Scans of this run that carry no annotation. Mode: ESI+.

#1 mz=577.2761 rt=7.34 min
strong (>30%): 341.266 273.167 541.370 401.213 559.380 342.270
medium (5-30%): 111.041 201.109 542.375 129.053 560.387 402.219 155.096 133.084 175.129 177.094 101.058 415.233

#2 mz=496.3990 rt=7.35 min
strong (>30%): 479.394 480.397
medium (5-30%): 283.174 177.110 285.277 133.085 329.303 481.398 221.139
weak (<5%): 102.067 284.180 391.343 111.117 239.146 177.093 435.366 89.064 286.280

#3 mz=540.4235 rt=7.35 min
strong (>30%): 523.417 524.421
medium (5-30%): 124.080 133.084 177.109 117.092 369.142 525.435 479.390 498.498 166.090 108.085 329.311 155.096 175.128 102.065 232.131 345.260

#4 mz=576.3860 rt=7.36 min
strong (>30%): 341.266 273.168 401.218 559.382 111.043 541.369
medium (5-30%): 201.110 402.217 560.384 274.173 342.268 199.122 124.079 101.058 129.051 177.114 359.282 212.135

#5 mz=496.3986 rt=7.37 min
strong (>30%): 479.391 480.395 177.110
medium (5-30%): 283.173 133.083 285.274 221.138 329.302 284.176 177.089 265.168 127.144 481.395 239.147
weak (<5%): 241.250 435.366 351.700 266.163

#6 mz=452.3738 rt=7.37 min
strong (>30%): 435.364
medium (5-30%): 436.371 239.147 133.084 413.183 177.111 240.154 285.274 221.136 251.045 197.223 329.303 391.337
weak (<5%): 127.145 241.151 273.024 369.303 121.005

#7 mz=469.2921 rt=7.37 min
strong (>30%): 177.108 133.086 404.179 299.160 239.150 211.134 96.059 97.065 232.128 319.690 450.350 466.319 175.012 270.805 292.829 446.955 467.350 161.112

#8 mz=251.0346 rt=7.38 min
strong (>30%): 152.060 107.083 153.070 209.053 97.990 227.948 154.070 215.023 216.027 233.036 175.018 181.079 204.906 234.028 150.044 168.050 232.072 233.065

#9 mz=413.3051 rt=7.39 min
strong (>30%): 273.026
medium (5-30%): 177.088 291.032 274.032 411.385 139.145 143.139 227.127 321.216 395.357 403.240 283.093 243.145 267.117 301.210 395.196 95.085 133.100

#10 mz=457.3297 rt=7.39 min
strong (>30%): 414.180 273.027 415.185 259.240
medium (5-30%): 107.085 212.966 155.096 203.091 221.138 455.287 105.034 438.380 321.102 309.195 422.827 431.204 455.177 189.169

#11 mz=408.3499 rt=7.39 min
strong (>30%): 251.044 391.340
medium (5-30%): 195.121 392.343 133.083 252.047 177.109 152.059
weak (<5%): 233.035 393.346 153.069 285.276 347.308 151.095 168.062 197.227 250.073 235.054

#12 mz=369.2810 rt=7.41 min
strong (>30%): 367.139 283.083 215.168 111.040 195.069 283.240 328.296 343.024 366.117 367.362 177.091 241.193
medium (5-30%): 367.202

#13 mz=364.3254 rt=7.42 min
strong (>30%): 151.094 347.310 343.019 197.224 243.100
medium (5-30%): 125.130 328.285 333.217 165.109 320.070 218.873 105.027 105.068 153.067 180.910 241.247 347.140 349.031

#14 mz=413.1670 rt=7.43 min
strong (>30%): 273.026
medium (5-30%): 274.029 253.049 251.046
weak (<5%): 347.086 275.022 291.031 156.092 105.034 366.657 177.091 153.055 361.302 395.369 178.990 292.047 105.076 394.296

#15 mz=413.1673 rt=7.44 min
strong (>30%): 273.027
medium (5-30%): 274.030 177.089 252.049
weak (<5%): 227.122 171.058 253.051 347.105 178.098 271.064 349.109 291.036 163.115 180.106 295.041 395.358 203.021 273.159

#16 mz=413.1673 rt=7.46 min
strong (>30%): 273.027
medium (5-30%): 274.029 252.051 291.038
weak (<5%): 171.062 227.126 177.086 253.050 347.111 273.117 397.345 179.104 175.146 257.060 392.088 114.984 273.182 251.040

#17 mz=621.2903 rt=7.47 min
strong (>30%): 199.122 133.085 146.093 221.139 177.090 233.076 124.080 265.162 117.088 190.114 108.084 168.104 210.112 175.096 102.067
medium (5-30%): 178.114 219.097 417.183

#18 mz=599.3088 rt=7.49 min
strong (>30%): 377.193 378.196 177.090
medium (5-30%): 105.031 133.084 596.381 124.080 265.080 117.088 146.090 328.189 597.380 155.095 221.136 597.325 115.074 379.203 223.119

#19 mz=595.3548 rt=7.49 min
strong (>30%): 377.192 133.082
medium (5-30%): 177.091 124.079 146.092 265.083 105.031 168.103 199.124 155.096 175.130 201.112 221.138 428.249 328.187 117.091 378.198 123.043

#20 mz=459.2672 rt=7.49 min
strong (>30%): 319.127 145.120
medium (5-30%): 175.013 457.295 369.927 105.070 320.126 263.067 251.052 415.187 123.118 261.224 324.962 413.343 261.143 131.078 159.077 201.036

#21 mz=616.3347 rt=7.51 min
strong (>30%): 377.194 177.089 105.033
medium (5-30%): 378.196 178.090 257.068 133.083 599.332 275.078 201.109 111.043 405.234 233.172 183.098 102.068 166.086 124.078 117.090

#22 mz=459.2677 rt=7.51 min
strong (>30%): 319.127 145.119
medium (5-30%): 263.063 320.130 175.014 457.341 457.305 297.032 279.997 416.188 397.345 207.172 173.118 307.968 321.133 387.272 136.087 165.009

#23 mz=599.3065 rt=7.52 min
strong (>30%): 377.195 177.089 105.032
medium (5-30%): 378.199 133.085 596.386 405.237 178.092 401.216 201.109 473.263 111.042 175.130 228.138 146.092 477.296 597.384 255.157

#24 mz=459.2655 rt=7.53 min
strong (>30%): 319.129
medium (5-30%): 145.120 320.133 201.031 457.304 146.124 175.013 321.138 263.065 457.252 101.094 147.127 416.170 400.069 440.377 210.929 245.052 140.985

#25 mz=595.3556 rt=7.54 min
strong (>30%): 377.195 177.112 133.083 177.088
medium (5-30%): 105.031 124.079 117.089 102.066 146.092 199.122 221.136 477.295 327.200 176.134 405.233 265.081 399.228 123.999

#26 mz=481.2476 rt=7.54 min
strong (>30%): 341.110 185.111 152.969 290.161 466.396 306.020 135.038 199.127 177.087 196.995 213.123 325.072 107.089 252.054 425.391 183.896 279.007 321.024

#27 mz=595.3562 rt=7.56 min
strong (>30%): 177.108 377.195 124.077 161.115 166.125 155.097 175.132 133.084 105.032 102.067 273.171 191.136 117.038 164.107 206.137 216.126 108.083 137.110

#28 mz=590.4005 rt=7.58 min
strong (>30%): 341.268 429.248 555.384 573.398 133.086 342.266 111.041 301.201
medium (5-30%): 574.397 115.074 177.114 175.130 556.389 255.199 359.274 221.138 233.065 273.165

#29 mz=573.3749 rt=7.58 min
strong (>30%): 341.266 555.385
medium (5-30%): 301.197 429.243 355.282 177.113 215.123 155.096 111.042 430.247 255.195 342.268 129.054 197.117 212.958 557.396 175.131 344.281

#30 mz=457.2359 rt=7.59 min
strong (>30%): 413.184 414.185 145.121
medium (5-30%): 102.066 319.130 175.013 177.088 216.992 146.118 155.098 415.190 153.129 273.021 164.104 236.095 263.064 427.382 455.355

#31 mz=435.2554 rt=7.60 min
strong (>30%): 177.089 105.031
medium (5-30%): 313.237 251.045 178.093 101.059 136.999 123.042 155.009 314.246 252.046 129.054 144.077 379.109 153.066 233.135 299.236
weak (<5%): 401.302

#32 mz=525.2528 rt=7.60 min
strong (>30%): 385.118 135.080
medium (5-30%): 102.065 177.089 200.169 386.116 177.106 291.071 378.209 270.835 383.950 136.080 523.338 271.083 108.085 199.165 523.208 306.182

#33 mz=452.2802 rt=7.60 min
strong (>30%): 177.089
medium (5-30%): 105.032 413.184 178.091 129.053 313.235 251.043 414.182
weak (<5%): 123.042 436.278 435.273 415.189 106.037 299.208 315.241 408.327 130.055 194.944

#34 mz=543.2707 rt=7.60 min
strong (>30%): 385.117 135.076 133.082 124.078 117.088 386.120 387.221 527.362 291.076 387.127 190.119
medium (5-30%): 177.085 233.173 146.094 102.064 177.112 103.069 115.078

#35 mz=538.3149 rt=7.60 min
strong (>30%): 199.167 177.089 377.195
medium (5-30%): 105.032 399.272 200.170 146.091 123.042 378.194 521.309 201.169 111.042 178.091 291.077 271.899 133.083 221.139 124.076

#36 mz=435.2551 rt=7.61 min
strong (>30%): 177.089
medium (5-30%): 105.033 178.093 313.234 129.053 106.034 111.042
weak (<5%): 195.100 201.111 101.059 123.042 179.097 314.237 136.995 155.008 114.139 203.032 251.038

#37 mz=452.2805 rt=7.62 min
strong (>30%): 177.089
medium (5-30%): 105.031 313.236 129.053 413.180 178.092
weak (<5%): 241.176 111.041 123.042 251.043 314.239 101.058 414.178 175.012 215.026 201.112 435.266 242.186

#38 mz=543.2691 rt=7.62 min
strong (>30%): 385.117 107.048
medium (5-30%): 386.122 527.363 457.256 135.078 507.492 525.273 177.109 145.117 178.090 327.198 527.285 144.073 173.118 102.067 124.077 133.081

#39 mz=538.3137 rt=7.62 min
strong (>30%): 199.167 177.089
medium (5-30%): 105.032 399.272 385.116 400.277 204.158 294.185 371.236 117.091 168.101 265.154 218.894 222.139 243.145 322.108 102.066 115.076

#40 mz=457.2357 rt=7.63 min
strong (>30%): 145.121 319.125 413.190 273.029 415.296 231.211 175.015 455.266 414.188 145.146 116.085
medium (5-30%): 455.189 349.239 273.110 105.034 123.082 291.283 299.263

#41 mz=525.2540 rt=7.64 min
strong (>30%): 385.117 135.079 386.123
medium (5-30%): 291.077 107.047 136.081 145.118 387.214 292.080 315.283 383.262 387.123 225.067 523.227 102.066 291.124 507.410 139.072

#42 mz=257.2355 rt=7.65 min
strong (>30%): 103.074 145.121 237.216 163.072 131.106
medium (5-30%): 109.101 149.133 123.118 117.091 154.134 163.151 174.156 113.056 115.110 157.122 209.185 125.107 104.072

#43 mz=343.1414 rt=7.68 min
strong (>30%): 163.124 105.066
medium (5-30%): 164.130 106.069 185.178 249.269 165.136
weak (<5%): 277.300 327.186 341.173 341.376

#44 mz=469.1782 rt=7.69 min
strong (>30%): 177.202 105.098 257.233 361.318 427.467
medium (5-30%): 343.301 439.445 428.478 385.356 379.342 275.250 457.459 449.662 466.707 185.127 239.297 201.242 123.122

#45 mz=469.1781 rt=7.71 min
strong (>30%): 177.201 449.666 105.098 427.467 379.343 111.113 380.348 275.251 257.230 466.698 123.120 239.299 345.319 428.472 457.460 178.205 439.437
medium (5-30%): 450.668

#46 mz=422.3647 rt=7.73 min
strong (>30%): 251.124 405.482
medium (5-30%): 252.127 195.183 233.109 406.485 133.124 237.186 153.118 222.182 265.191
weak (<5%): 157.055 159.168 337.205 239.229 313.317 357.375 263.316

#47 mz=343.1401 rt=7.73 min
strong (>30%): 163.125 105.065
medium (5-30%): 164.127 106.069 92.960 289.272 341.387
weak (<5%): 165.126 162.961 283.354 226.160 302.114 341.321

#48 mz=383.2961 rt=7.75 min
strong (>30%): 274.186 381.128 187.002 217.062 339.184 201.026 216.041 263.162 360.177 135.075 341.171 368.384 381.341 126.065 135.115 224.048 229.054 284.127

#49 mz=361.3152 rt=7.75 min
strong (>30%): 163.074
medium (5-30%): 105.032 164.077 341.268
weak (<5%): 106.035 321.202 318.177 122.019 187.004 107.036 255.192 293.043 151.090 321.097 339.232 165.076

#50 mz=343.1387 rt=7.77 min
strong (>30%): 163.073 105.032
medium (5-30%): 164.076 106.034 339.157 153.023 165.077 324.288 339.228 145.069 115.052 279.917 193.158
weak (<5%): 133.098 221.112 325.304 340.289 198.018

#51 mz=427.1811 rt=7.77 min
strong (>30%): 253.056 425.334 341.323 307.267 399.222 265.184 145.099 175.138 278.183 341.201 133.098 360.758 129.046 175.025 135.075 145.117 149.047 189.158

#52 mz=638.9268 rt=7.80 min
strong (>30%): 636.981 221.137 636.477 233.173 117.092 166.126
medium (5-30%): 337.096 291.220 627.967 133.083 204.150 262.195 503.310 186.119 243.150 115.077 628.461 175.129

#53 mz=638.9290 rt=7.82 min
strong (>30%): 636.476 636.980 133.083 117.090 233.173
medium (5-30%): 175.131 630.439 308.730 146.094 124.079 273.179 221.135 349.258 199.125 621.397 563.381 309.190 313.195

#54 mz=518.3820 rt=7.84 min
strong (>30%): 483.367 227.125 245.137 313.273 484.368
medium (5-30%): 375.238 136.015 246.138 376.239 177.115 177.090 276.165 516.341 314.274 173.014 189.105 378.218 481.347

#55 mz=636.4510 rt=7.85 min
strong (>30%): 133.083 233.172 337.102 224.167 243.145 447.291 627.963 108.085 177.111
medium (5-30%): 161.119 175.132 328.748 190.117 628.471 270.710 204.152 634.438 115.072

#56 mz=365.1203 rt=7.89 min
strong (>30%): 149.021
medium (5-30%): 150.023 243.097 336.320 237.189 105.028 121.030 163.079 179.001 191.069 195.005 363.326 182.999 93.009 167.031 321.217 265.142

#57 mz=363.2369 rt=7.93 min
strong (>30%): 149.022 164.076 163.074
medium (5-30%): 121.026 150.024 105.033 265.142 106.034 243.094 167.035 151.027 227.199 99.115 105.070 249.730 321.097 247.125 361.252

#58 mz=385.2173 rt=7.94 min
strong (>30%): 287.120 383.326 153.052 309.100 161.130 185.109 369.332 382.296 95.083 145.096 303.187 344.991 106.034 288.143 338.347 383.265 177.089 383.163

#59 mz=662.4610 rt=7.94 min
strong (>30%): 177.110 133.084 117.089 221.135 146.092 124.079 233.172 115.072
medium (5-30%): 102.068 321.177 155.096 265.161 210.111 168.107 131.069 276.161 157.099 190.121

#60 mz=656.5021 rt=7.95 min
strong (>30%): 639.500 177.112 133.084 117.089
medium (5-30%): 221.137 124.078 640.506 175.127 313.306 168.103 233.172 243.145 199.125 155.097 291.217 175.097 102.067 232.127

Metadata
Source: Homo sapiens
Acquired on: maXis
Material: skin swab
Project: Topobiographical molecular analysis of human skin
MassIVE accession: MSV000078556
